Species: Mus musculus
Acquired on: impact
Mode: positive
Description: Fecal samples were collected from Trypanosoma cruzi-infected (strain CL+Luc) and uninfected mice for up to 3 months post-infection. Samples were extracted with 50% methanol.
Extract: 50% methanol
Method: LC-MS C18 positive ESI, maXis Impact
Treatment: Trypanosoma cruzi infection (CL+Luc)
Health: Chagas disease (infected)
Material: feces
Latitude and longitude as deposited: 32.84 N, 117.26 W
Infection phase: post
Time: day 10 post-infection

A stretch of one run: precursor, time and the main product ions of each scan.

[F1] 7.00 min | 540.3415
- 99.083|1
- 103.079|1
- 117.098|1
- 131.075|11
- 175.142|1
- 189.117|1
- 201.102|4
- 207.140|1
- 223.129|1
- 230.122|4
- 242.289|1
- 243.295|1
- 259.138|2
- 327.180|1
- 433.267|1
- 443.262|1
- 503.321|1
- 504.331|30
- 504.831|17
- 505.336|7
- 505.830|2
- 540.341|100

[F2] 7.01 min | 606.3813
- 103.079|3
- 117.095|2
- 131.075|9
- 149.138|1
- 172.951|1
- 189.121|1
- 230.121|2
- 259.142|1
- 305.202|1
- 355.227|1
- 537.329|1
- 539.272|1
- 541.853|1
- 570.371|20
- 570.872|13
- 571.374|5
- 571.876|1
- 585.410|1
- 603.407|2
- 604.351|1
- 604.398|2
- 606.382|100

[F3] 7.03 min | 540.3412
- 95.091|1
- 103.081|1
- 115.079|1
- 117.094|1
- 131.075|12
- 132.078|1
- 160.063|1
- 175.140|1
- 194.110|1
- 201.102|2
- 230.120|3
- 242.289|1
- 255.165|1
- 288.162|1
- 385.219|1
- 475.310|1
- 504.332|27
- 504.833|21
- 505.335|7
- 505.836|3
- 538.293|1
- 540.341|100

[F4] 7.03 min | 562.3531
- 103.079|2
- 117.096|2
- 131.074|7
- 165.094|1
- 175.135|1
- 201.099|2
- 223.131|2
- 230.121|2
- 235.211|1
- 259.141|2
- 327.186|1
- 335.197|1
- 337.207|1
- 355.217|1
- 403.231|1
- 526.343|23
- 526.844|12
- 527.350|5
- 527.850|2
- 559.316|2
- 559.362|1
- 562.353|100

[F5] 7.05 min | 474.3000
- 81.075|3
- 93.073|3
- 95.092|4
- 107.090|4
- 109.105|4
- 121.105|3
- 135.121|4
- 139.027|5
- 165.095|30
- 166.099|4
- 185.139|3
- 191.110|4
- 194.111|3
- 201.009|4
- 201.101|6
- 205.125|5
- 217.128|4
- 231.140|5
- 438.289|40
- 438.794|20
- 439.291|9
- 474.301|100

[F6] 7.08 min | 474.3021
- 93.075|3
- 107.090|2
- 109.105|3
- 121.104|2
- 131.076|2
- 160.059|2
- 165.094|11
- 181.083|3
- 189.092|2
- 194.107|2
- 201.100|3
- 203.110|2
- 205.128|4
- 223.135|2
- 230.120|4
- 231.142|2
- 259.142|3
- 288.166|2
- 438.293|40
- 438.795|22
- 439.292|6
- 474.302|100

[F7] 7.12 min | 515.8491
- 117.095|26
- 131.074|31
- 175.136|12
- 353.199|19
- 357.199|12
- 375.199|36
- 377.239|13
- 433.236|34
- 434.234|13
- 445.232|13
- 482.315|100
- 482.818|41
- 483.324|19
- 489.273|11
- 489.324|46
- 489.820|13
- 490.330|11
- 491.286|21
- 513.326|83
- 514.285|30

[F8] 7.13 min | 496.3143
- 117.095|1
- 124.046|2
- 131.072|1
- 155.015|3
- 180.078|1
- 333.240|1
- 357.124|1
- 425.177|1
- 433.262|1
- 449.255|1
- 451.273|2
- 452.291|1
- 460.301|7
- 460.809|3
- 461.306|2
- 467.311|3
- 467.811|2
- 468.315|1
- 479.315|1
- 493.293|2
- 494.300|2
- 496.315|100

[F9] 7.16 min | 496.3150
- 81.075|1
- 98.987|1
- 116.075|2
- 117.095|2
- 124.043|1
- 135.121|1
- 155.015|5
- 327.190|1
- 331.175|1
- 331.209|2
- 389.217|2
- 429.281|1
- 447.257|1
- 451.282|1
- 460.306|3
- 460.804|2
- 467.309|2
- 467.811|2
- 468.323|1
- 493.304|3
- 494.344|2
- 496.314|100

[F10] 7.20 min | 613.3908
- 103.081|2
- 117.096|1
- 131.075|14
- 142.945|1
- 175.137|1
- 181.082|1
- 189.116|2
- 194.107|1
- 230.116|1
- 259.143|2
- 279.236|1
- 288.165|1
- 319.229|1
- 371.239|1
- 403.226|1
- 577.377|20
- 577.879|17
- 578.382|7
- 578.883|2
- 610.346|1
- 611.379|1
- 613.389|100

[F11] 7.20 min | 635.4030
- 103.081|4
- 131.074|16
- 132.078|2
- 133.093|2
- 259.141|2
- 332.099|2
- 335.194|2
- 339.223|20
- 340.228|3
- 353.201|8
- 355.219|3
- 357.235|31
- 358.237|3
- 371.209|3
- 375.245|18
- 599.324|2
- 599.391|21
- 599.893|15
- 600.393|6
- 632.458|3
- 633.429|3
- 635.403|100

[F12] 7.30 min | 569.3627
- 103.043|1
- 117.096|2
- 131.074|2
- 142.942|1
- 157.105|1
- 175.136|2
- 233.177|1
- 303.144|1
- 343.180|1
- 361.187|1
- 419.229|1
- 477.271|1
- 505.331|1
- 533.352|5
- 533.852|4
- 534.352|2
- 535.309|1
- 540.360|2
- 540.858|1
- 541.366|1
- 566.334|1
- 569.361|100

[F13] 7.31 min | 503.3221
- 103.079|2
- 117.095|1
- 131.074|7
- 194.110|1
- 201.103|1
- 230.120|2
- 247.157|1
- 259.139|2
- 327.180|2
- 371.246|1
- 433.264|2
- 447.297|1
- 451.276|3
- 461.275|1
- 467.312|46
- 467.814|30
- 468.316|7
- 468.817|2
- 500.347|4
- 500.381|3
- 501.358|15
- 503.322|100

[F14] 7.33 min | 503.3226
- 131.076|7
- 174.099|1
- 189.115|1
- 201.100|3
- 230.127|1
- 259.143|2
- 288.174|1
- 357.241|1
- 389.253|1
- 433.273|1
- 451.278|1
- 461.267|1
- 467.312|46
- 467.752|1
- 467.813|27
- 468.315|9
- 468.812|3
- 500.340|3
- 500.380|3
- 501.357|9
- 503.322|100

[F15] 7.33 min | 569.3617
- 87.048|1
- 103.042|1
- 117.095|3
- 131.076|2
- 135.120|1
- 142.942|1
- 175.136|1
- 303.146|1
- 313.201|1
- 361.187|1
- 371.247|1
- 389.254|1
- 419.227|1
- 477.269|1
- 478.274|1
- 533.352|5
- 533.854|2
- 534.356|2
- 535.315|1
- 540.356|2
- 541.360|1
- 569.362|100

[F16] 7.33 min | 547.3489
- 99.084|1
- 103.044|1
- 115.079|1
- 117.094|1
- 131.073|1
- 175.137|1
- 317.159|1
- 371.238|1
- 375.200|2
- 433.239|1
- 447.294|1
- 491.288|1
- 505.319|1
- 511.338|5
- 511.841|3
- 512.343|1
- 518.347|3
- 518.846|1
- 519.342|1
- 545.292|1
- 545.353|1
- 547.348|100

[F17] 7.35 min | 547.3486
- 99.085|1
- 103.043|2
- 117.095|2
- 131.074|1
- 157.125|1
- 161.138|1
- 175.137|1
- 236.081|1
- 313.202|1
- 317.158|1
- 375.199|2
- 433.241|2
- 491.278|1
- 505.324|1
- 511.339|4
- 511.840|3
- 512.333|1
- 518.345|2
- 518.841|2
- 519.347|1
- 523.333|1
- 547.348|100

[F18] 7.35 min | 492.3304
- 103.080|20
- 131.074|100
- 155.012|33
- 165.094|37
- 201.100|14
- 273.170|15
- 327.182|27
- 345.183|15
- 403.231|29
- 447.300|16
- 489.320|23
- 490.340|17

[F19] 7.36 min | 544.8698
- 99.084|16
- 103.044|15
- 117.096|48
- 118.100|15
- 157.125|18
- 175.138|31
- 236.076|23
- 245.125|20
- 317.171|15
- 375.200|41
- 433.238|34
- 491.281|28
- 505.328|17
- 511.336|100
- 511.832|37
- 512.351|14
- 518.343|33
- 518.844|30
- 519.342|18
- 523.330|34
- 541.358|16
- 543.325|24

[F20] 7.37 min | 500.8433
- 117.096|3
- 123.120|3
- 131.074|11
- 159.122|3
- 173.090|3
- 175.139|2
- 201.097|4
- 230.121|4
- 259.140|5
- 273.167|3
- 331.208|3
- 389.246|3
- 413.307|4
- 467.311|100
- 467.814|38
- 468.316|9
- 497.364|4
- 498.324|8
- 498.373|7
- 499.343|25

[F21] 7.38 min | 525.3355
- 87.049|2
- 104.111|1
- 117.058|1
- 117.095|3
- 131.074|1
- 175.136|1
- 184.077|5
- 331.172|1
- 341.306|2
- 371.202|1
- 389.217|1
- 447.262|1
- 455.339|2
- 487.324|1
- 489.327|3
- 489.828|2
- 496.327|4
- 496.833|4
- 497.334|2
- 505.299|1
- 523.339|1
- 525.335|100

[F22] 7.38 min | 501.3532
- 87.048|2
- 107.091|1
- 117.095|2
- 131.075|7
- 201.098|3
- 201.115|2
- 210.107|2
- 259.141|2
- 443.284|2
- 461.270|2
- 467.312|35
- 467.811|26
- 468.316|4
- 498.321|3
- 499.338|14
- 499.376|26
- 501.357|100

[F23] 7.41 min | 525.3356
- 81.074|1
- 117.058|1
- 117.095|2
- 175.136|1
- 184.077|5
- 223.116|1
- 331.176|1
- 331.211|1
- 341.304|2
- 389.218|2
- 389.258|1
- 447.253|2
- 455.334|1
- 487.339|1
- 489.320|2
- 489.827|1
- 496.337|4
- 496.832|2
- 497.838|1
- 505.312|2
- 523.337|1
- 525.335|100

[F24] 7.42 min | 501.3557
- 99.085|3
- 131.074|5
- 133.096|2
- 175.133|2
- 259.139|2
- 467.312|22
- 467.813|16
- 468.314|5
- 468.816|2
- 498.348|2
- 499.268|3
- 499.335|16
- 499.376|17
- 501.356|100

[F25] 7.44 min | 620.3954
- 103.079|2
- 131.074|14
- 175.137|1
- 189.114|1
- 193.119|1
- 201.099|1
- 259.143|2
- 321.242|3
- 323.255|2
- 353.197|2
- 357.250|1
- 371.212|2
- 389.259|1
- 584.384|21
- 584.886|15
- 585.388|5
- 585.885|1
- 591.908|1
- 617.364|1
- 617.417|1
- 618.402|1
- 620.394|100

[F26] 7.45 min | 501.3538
- 99.086|4
- 103.078|3
- 131.075|6
- 166.091|4
- 179.147|3
- 423.177|4
- 467.311|48
- 467.816|20
- 468.312|8
- 498.362|7
- 499.272|5
- 499.375|37
- 501.356|100

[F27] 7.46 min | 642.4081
- 81.035|2
- 103.080|2
- 117.096|3
- 131.073|6
- 165.095|5
- 175.139|2
- 199.022|2
- 313.204|1
- 321.239|3
- 339.224|3
- 343.229|2
- 345.243|2
- 346.277|4
- 357.236|3
- 375.246|3
- 469.367|7
- 470.373|2
- 606.399|12
- 606.896|7
- 607.404|3
- 639.480|2
- 642.408|100

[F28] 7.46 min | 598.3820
- 89.064|1
- 99.084|1
- 103.080|3
- 117.094|2
- 121.105|1
- 131.074|11
- 132.078|1
- 175.135|2
- 230.122|1
- 233.178|1
- 247.153|1
- 253.221|1
- 279.230|1
- 299.259|2
- 313.203|1
- 327.181|1
- 385.229|1
- 562.371|20
- 562.875|12
- 563.371|5
- 563.873|1
- 598.382|100

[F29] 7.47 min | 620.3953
- 87.049|1
- 103.043|1
- 103.079|2
- 117.095|3
- 131.074|8
- 133.089|1
- 175.138|1
- 189.115|1
- 234.187|1
- 259.145|1
- 321.244|2
- 353.202|2
- 371.212|3
- 385.228|1
- 584.386|20
- 584.885|12
- 585.387|4
- 591.886|1
- 592.391|1
- 617.408|2
- 618.447|1
- 620.396|100

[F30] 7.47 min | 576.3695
- 103.041|2
- 103.081|1
- 117.095|2
- 131.075|13
- 175.139|1
- 189.116|1
- 201.100|2
- 230.122|1
- 288.161|1
- 345.185|1
- 429.277|1
- 540.359|26
- 540.862|12
- 541.364|6
- 541.865|1
- 573.354|1
- 576.369|100

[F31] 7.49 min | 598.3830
- 87.049|1
- 89.065|1
- 103.044|1
- 103.079|1
- 117.094|2
- 131.074|5
- 157.106|1
- 157.128|1
- 175.138|2
- 189.115|1
- 313.198|1
- 462.274|1
- 477.269|1
- 487.317|1
- 562.373|12
- 562.876|8
- 563.375|3
- 563.881|1
- 569.381|2
- 569.873|1
- 595.369|1
- 598.383|100

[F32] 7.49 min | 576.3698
- 103.044|1
- 109.105|1
- 117.095|2
- 131.075|6
- 132.079|1
- 140.073|1
- 175.138|1
- 223.134|1
- 230.123|1
- 233.178|1
- 331.213|1
- 399.336|1
- 433.242|1
- 540.357|14
- 540.860|10
- 541.360|3
- 541.864|2
- 547.354|1
- 547.873|1
- 573.349|1
- 573.387|1
- 576.369|100

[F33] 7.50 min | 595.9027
- 99.086|10
- 103.044|23
- 117.095|46
- 131.074|66
- 142.941|11
- 151.079|18
- 175.136|34
- 233.179|16
- 291.221|12
- 361.192|12
- 419.224|11
- 457.332|11
- 487.326|15
- 562.371|100
- 562.876|63
- 563.379|18
- 569.381|48
- 569.884|34
- 592.385|20
- 592.898|16
- 593.358|15
- 594.357|22

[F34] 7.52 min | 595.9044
- 103.080|19
- 117.095|81
- 131.074|53
- 147.068|20
- 151.078|30
- 157.122|20
- 175.136|65
- 201.103|20
- 233.178|20
- 303.140|25
- 313.201|26
- 361.188|24
- 419.230|39
- 477.265|41
- 562.372|100
- 562.871|74
- 563.374|20
- 569.380|61
- 569.881|42
- 592.401|28
- 592.898|20
- 593.355|29

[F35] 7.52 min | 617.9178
- 103.043|30
- 117.094|100
- 131.073|59
- 157.126|28
- 175.137|62
- 233.177|56
- 289.128|20
- 331.224|17
- 347.170|31
- 389.245|23
- 405.212|28
- 463.252|17
- 521.293|27
- 579.330|41
- 584.388|88
- 584.886|80
- 585.387|20
- 591.396|31
- 591.900|43
- 614.403|85
- 614.913|65
- 616.347|49

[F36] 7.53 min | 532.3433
- 103.081|1
- 117.096|3
- 131.075|8
- 201.101|1
- 255.154|1
- 259.142|1
- 313.205|2
- 331.215|2
- 345.194|1
- 371.235|1
- 385.227|1
- 429.286|1
- 461.274|1
- 467.314|1
- 496.226|1
- 496.331|44
- 496.832|27
- 497.334|13
- 497.838|2
- 505.333|2
- 529.369|1
- 532.342|100

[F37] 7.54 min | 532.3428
- 117.097|1
- 131.074|6
- 157.107|1
- 230.117|1
- 288.161|1
- 313.203|1
- 327.179|1
- 331.216|1
- 389.251|1
- 403.230|1
- 429.287|1
- 443.265|1
- 447.297|1
- 467.312|1
- 496.332|43
- 496.835|27
- 497.335|9
- 497.839|1
- 505.339|1
- 529.347|1
- 530.320|1
- 532.342|100

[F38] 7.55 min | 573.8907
- 87.051|27
- 103.043|57
- 117.096|100
- 131.074|72
- 157.123|23
- 175.138|87
- 233.179|51
- 255.160|27
- 276.065|46
- 317.156|48
- 375.205|52
- 389.257|34
- 433.239|44
- 487.328|28
- 491.284|50
- 540.357|87
- 540.856|96
- 545.365|26
- 547.371|99
- 547.862|31
- 549.326|43
- 572.338|39

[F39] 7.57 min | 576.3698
- 99.085|1
- 103.043|2
- 117.095|2
- 131.075|1
- 157.109|1
- 175.137|1
- 233.180|1
- 255.159|1
- 276.067|1
- 313.200|1
- 317.161|1
- 375.203|2
- 389.254|1
- 433.240|2
- 491.285|1
- 540.357|4
- 540.853|1
- 541.369|1
- 547.370|3
- 547.871|2
- 549.324|1
- 576.369|100

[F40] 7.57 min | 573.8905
- 99.084|19
- 103.043|56
- 117.095|100
- 157.111|18
- 157.125|24
- 175.137|68
- 233.180|27
- 235.214|17
- 276.069|50
- 313.199|19
- 317.160|17
- 375.200|60
- 376.201|18
- 433.241|38
- 491.283|26
- 540.363|48
- 540.865|35
- 547.370|57
- 547.869|42
- 548.368|20
- 549.327|26
- 570.387|24

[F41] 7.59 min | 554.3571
- 87.049|1
- 99.083|1
- 117.059|1
- 117.094|3
- 131.075|2
- 133.085|1
- 157.122|1
- 175.135|1
- 233.177|1
- 255.157|1
- 331.177|1
- 331.212|1
- 389.225|1
- 389.249|2
- 447.256|1
- 518.352|5
- 518.846|2
- 519.340|1
- 525.353|5
- 525.852|2
- 545.370|1
- 554.356|100

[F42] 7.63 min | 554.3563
- 87.047|1
- 117.057|1
- 117.096|2
- 131.073|1
- 157.109|1
- 175.137|2
- 233.180|1
- 273.134|1
- 313.170|1
- 313.202|2
- 331.176|1
- 371.246|1
- 389.217|2
- 447.257|2
- 505.302|1
- 518.338|2
- 518.835|1
- 519.351|1
- 525.355|4
- 525.853|3
- 526.359|1
- 554.356|100

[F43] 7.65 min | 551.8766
- 87.049|12
- 115.079|23
- 117.061|51
- 117.095|60
- 121.109|14
- 175.102|20
- 175.137|29
- 255.159|16
- 331.177|34
- 371.210|14
- 371.244|21
- 389.215|40
- 447.259|38
- 505.296|30
- 505.332|27
- 506.312|13
- 518.349|14
- 518.841|32
- 525.352|100
- 525.854|61
- 526.351|15

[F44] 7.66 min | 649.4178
- 81.037|1
- 103.080|2
- 117.095|2
- 131.074|10
- 175.136|3
- 189.113|2
- 193.117|1
- 234.182|1
- 259.147|1
- 334.244|1
- 335.258|16
- 336.259|2
- 371.233|1
- 613.405|15
- 613.912|9
- 614.405|4
- 614.912|2
- 646.430|1
- 646.466|1
- 647.409|2
- 647.452|3
- 649.416|100

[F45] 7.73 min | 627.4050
- 87.049|1
- 103.042|1
- 117.094|3
- 131.074|1
- 157.107|1
- 175.137|2
- 313.200|1
- 335.189|1
- 361.183|1
- 371.242|1
- 389.254|1
- 419.226|2
- 447.295|1
- 477.268|2
- 535.310|2
- 591.392|2
- 591.891|2
- 593.344|1
- 598.398|2
- 598.905|1
- 599.408|1
- 627.403|100

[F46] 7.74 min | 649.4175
- 99.084|1
- 103.044|2
- 117.095|6
- 131.075|1
- 157.106|1
- 175.136|3
- 186.128|1
- 233.177|1
- 255.160|1
- 313.204|1
- 335.259|4
- 347.172|1
- 463.253|1
- 471.384|2
- 579.339|1
- 613.404|1
- 620.409|2
- 620.923|2
- 621.413|1
- 637.379|2
- 647.452|1
- 649.416|100

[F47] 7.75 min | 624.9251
- 103.045|31
- 117.094|100
- 131.075|25
- 157.109|18
- 175.137|58
- 186.129|16
- 233.180|19
- 291.219|16
- 331.214|20
- 361.184|38
- 389.254|21
- 419.227|36
- 477.270|30
- 535.309|22
- 591.395|36
- 591.894|19
- 593.352|21
- 598.401|44
- 598.899|31
- 621.421|21
- 621.912|20
- 622.032|51

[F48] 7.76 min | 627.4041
- 87.048|1
- 103.043|2
- 117.095|4
- 131.074|1
- 157.108|1
- 175.136|2
- 233.179|1
- 313.202|1
- 331.213|1
- 335.190|1
- 361.184|1
- 389.254|1
- 419.228|1
- 477.272|2
- 478.273|1
- 535.308|2
- 591.392|1
- 591.895|1
- 593.354|1
- 598.405|2
- 598.903|2
- 627.404|100

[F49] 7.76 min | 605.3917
- 99.085|1
- 103.043|2
- 117.095|3
- 131.075|1
- 157.127|1
- 165.095|6
- 175.135|2
- 186.127|1
- 233.179|1
- 317.157|1
- 371.244|1
- 375.200|2
- 433.241|2
- 491.283|1
- 505.337|1
- 547.368|1
- 549.323|1
- 569.373|1
- 569.884|1
- 576.389|3
- 576.885|1
- 605.391|100

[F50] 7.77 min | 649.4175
- 99.085|1
- 103.041|1
- 117.095|4
- 131.074|2
- 157.106|1
- 175.138|2
- 233.177|3
- 335.257|3
- 389.252|1
- 405.209|1
- 447.296|1
- 464.255|1
- 471.384|4
- 521.300|1
- 580.339|1
- 613.404|2
- 614.404|1
- 620.406|1
- 620.915|2
- 637.377|1
- 647.421|3
- 649.417|100

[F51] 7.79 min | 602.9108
- 99.086|23
- 103.043|45
- 117.094|100
- 131.074|23
- 157.125|27
- 165.095|36
- 175.136|69
- 233.178|31
- 255.159|23
- 313.201|31
- 331.214|24
- 375.198|47
- 389.254|47
- 433.242|58
- 491.280|53
- 549.325|53
- 569.378|50
- 569.879|28
- 576.385|77
- 576.892|47
- 599.401|40
- 601.366|45

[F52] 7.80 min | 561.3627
- 103.079|2
- 115.082|2
- 117.095|5
- 131.074|8
- 175.133|3
- 194.114|1
- 233.174|1
- 331.212|2
- 385.220|2
- 403.233|2
- 447.295|2
- 461.263|2
- 519.308|2
- 525.353|42
- 525.786|1
- 525.853|24
- 526.357|7
- 558.021|5
- 558.351|6
- 558.692|2
- 559.359|2
- 561.364|100

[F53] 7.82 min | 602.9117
- 87.049|38
- 99.086|30
- 103.043|34
- 117.096|90
- 165.097|39
- 175.138|59
- 233.177|35
- 313.194|32
- 317.162|53
- 371.252|34
- 375.199|55
- 389.255|30
- 433.242|51
- 447.296|31
- 491.283|33
- 549.321|33
- 569.386|54
- 576.392|85
- 576.888|64
- 599.406|100
- 599.905|56
- 600.407|33

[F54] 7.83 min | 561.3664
- 69.075|3
- 99.085|2
- 103.079|2
- 117.095|5
- 131.074|9
- 145.092|2
- 175.137|4
- 247.154|2
- 331.211|3
- 389.256|2
- 447.301|3
- 461.266|2
- 525.357|40
- 525.854|25
- 526.357|11
- 526.853|3
- 558.022|9
- 558.362|9
- 558.690|7
- 559.022|4
- 559.375|5
- 561.363|100

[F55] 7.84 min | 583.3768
- 87.048|1
- 115.080|1
- 117.058|2
- 117.096|3
- 131.075|2
- 175.136|2
- 255.158|1
- 313.202|1
- 331.181|2
- 371.245|1
- 389.217|2
- 447.261|2
- 448.264|1
- 505.295|1
- 528.355|1
- 547.360|1
- 547.870|1
- 554.375|6
- 554.872|3
- 555.374|1
- 563.343|1
- 583.377|100

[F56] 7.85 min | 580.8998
- 87.051|7
- 99.084|10
- 115.079|13
- 117.058|17
- 117.094|34
- 131.078|7
- 175.103|11
- 175.137|34
- 313.207|13
- 331.177|14
- 371.241|12
- 389.219|23
- 447.262|30
- 505.292|16
- 547.359|12
- 547.863|7
- 554.376|100
- 554.875|55
- 555.379|15
- 563.334|18
- 577.389|20
- 579.373|15

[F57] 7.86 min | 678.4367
- 81.037|1
- 117.094|2
- 131.074|11
- 132.077|2
- 133.091|1
- 175.138|3
- 193.116|2
- 371.243|3
- 487.339|2
- 642.428|12
- 642.927|7
- 643.425|5
- 675.412|2
- 675.443|2
- 676.432|3
- 678.438|100

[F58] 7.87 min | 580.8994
- 87.048|18
- 117.059|32
- 117.096|60
- 118.061|18
- 131.075|39
- 175.101|22
- 175.134|51
- 233.178|41
- 313.201|35
- 331.174|34
- 331.215|29
- 389.218|75
- 447.260|71
- 505.331|42
- 547.359|37
- 554.374|100
- 554.876|99
- 563.345|47
- 564.342|23
- 577.383|25
- 578.390|17
- 579.355|18

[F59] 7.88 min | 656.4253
- 103.043|2
- 117.096|3
- 131.074|9
- 133.077|1
- 157.108|1
- 157.127|2
- 175.138|3
- 233.182|1
- 255.162|1
- 277.227|1
- 291.224|1
- 313.201|1
- 419.229|2
- 429.282|1
- 535.310|2
- 620.409|9
- 620.908|5
- 621.416|4
- 627.931|1
- 653.503|2
- 654.428|2
- 656.424|100

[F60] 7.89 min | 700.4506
- 99.086|1
- 103.043|2
- 115.080|1
- 117.095|4
- 131.074|3
- 175.136|3
- 186.130|1
- 233.177|2
- 306.281|1
- 333.151|2
- 389.255|1
- 447.298|1
- 505.341|1
- 565.316|1
- 623.367|2
- 664.429|2
- 664.940|1
- 665.442|1
- 671.454|1
- 681.404|2
- 697.410|1
- 700.451|100

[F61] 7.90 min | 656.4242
- 103.045|1
- 103.081|1
- 117.094|7
- 131.074|5
- 157.125|1
- 175.136|3
- 186.129|1
- 189.120|1
- 233.181|2
- 313.198|1
- 361.186|1
- 389.249|2
- 419.226|1
- 447.289|1
- 535.316|1
- 593.354|1
- 596.401|2
- 620.408|6
- 620.919|3
- 621.420|1
- 627.419|2
- 656.423|100

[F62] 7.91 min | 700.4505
- 99.084|1
- 103.043|2
- 115.080|1
- 117.095|5
- 131.073|1
- 157.108|2
- 175.136|2
- 186.126|1
- 233.177|2
- 235.126|1
- 275.114|1
- 291.225|1
- 333.151|1
- 391.196|2
- 447.293|1
- 449.232|1
- 565.323|2
- 623.364|2
- 664.436|1
- 671.446|3
- 681.403|1
- 700.449|100

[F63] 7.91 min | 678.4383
- 99.085|1
- 115.079|1
- 117.095|5
- 131.075|2
- 157.107|1
- 157.126|1
- 175.137|5
- 233.179|2
- 313.204|1
- 331.207|2
- 347.170|1
- 405.209|2
- 447.295|1
- 463.254|1
- 579.340|1
- 637.376|2
- 642.430|2
- 642.922|1
- 649.435|2
- 649.937|1
- 675.427|1
- 678.437|100
